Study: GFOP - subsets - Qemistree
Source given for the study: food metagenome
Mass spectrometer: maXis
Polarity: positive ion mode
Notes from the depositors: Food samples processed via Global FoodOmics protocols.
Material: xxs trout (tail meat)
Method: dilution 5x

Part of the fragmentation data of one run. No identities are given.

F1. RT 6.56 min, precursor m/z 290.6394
m/e        Abundance
---------------------
184.072    999
198.969    623
104.108    542
180.958    456
112.991    452
216.979    443
136.932    409
172.954    374
125.000    372
228.975    318
190.964    312
154.942    289
162.946    277
86.098     229
240.099    175
149.011    172
210.966    160
258.042    141
131.002    123
244.029    121
167.022    114
185.077    106
148.032    105
117.071    99
226.015    98
166.062    97
79.057     95
139.029    95

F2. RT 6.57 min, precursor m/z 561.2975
m/e        Abundance
---------------------
505.232    999
104.108    252
146.982    235
506.237    157
86.097     75
236.076    69
184.072    64
341.178    60
235.070    50
359.261    45
524.313    42
500.249    40
477.176    37
461.200    34
342.186    33
125.001    32
131.084    31

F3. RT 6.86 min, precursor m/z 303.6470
m/e        Abundance
---------------------
184.072    999
154.942    541
216.981    508
104.108    457
172.953    401
136.930    395
112.992    390
180.957    357
228.981    342
198.968    317
124.998    277
162.948    255
149.012    246
210.967    242
131.002    228
93.071     219
190.965    196
86.097     192
131.087    144
254.283    138
91.056     132
119.084    121
192.959    120
246.988    106
240.096    105
159.118    100
284.298    93
148.037    89

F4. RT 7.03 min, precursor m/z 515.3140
m/e        Abundance
---------------------
459.248    999
104.108    380
313.273    226
146.981    154
460.251    150
478.329    75
515.310    46
485.774    42
184.073    34
86.099     27
314.278    26
415.221    23
479.330    23
216.978    22
478.266    22
486.277    21

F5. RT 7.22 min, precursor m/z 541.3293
m/e        Abundance
---------------------
485.263    999
104.108    310
486.268    189
339.289    170
146.983    163
504.341    66
184.073    61
511.791    34
135.119    33

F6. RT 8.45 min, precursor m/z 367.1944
m/e        Abundance
---------------------
367.195    999
329.244    43

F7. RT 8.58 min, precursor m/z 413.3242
m/e        Abundance
---------------------
413.324    999
337.201    176

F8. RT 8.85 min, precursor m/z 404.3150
m/e        Abundance
---------------------
184.073    999
120.081    526
264.268    366
166.086    166
125.001    92
265.276    83
121.085    74
262.251    66
185.077    37
149.059    34

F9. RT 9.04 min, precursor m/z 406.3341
m/e        Abundance
---------------------
184.073    999
264.269    193
406.335    116
125.001    112
339.219    99
360.328    98
357.227    60
265.273    58
262.253    47

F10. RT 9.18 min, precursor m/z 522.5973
m/e        Abundance
---------------------
522.599    999
184.072    39

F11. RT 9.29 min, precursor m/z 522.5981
m/e        Abundance
---------------------
522.597    999
270.316    47
184.074    46

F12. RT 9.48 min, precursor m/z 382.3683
m/e        Abundance
---------------------
184.074    999
364.358    675
365.344    523
264.268    480
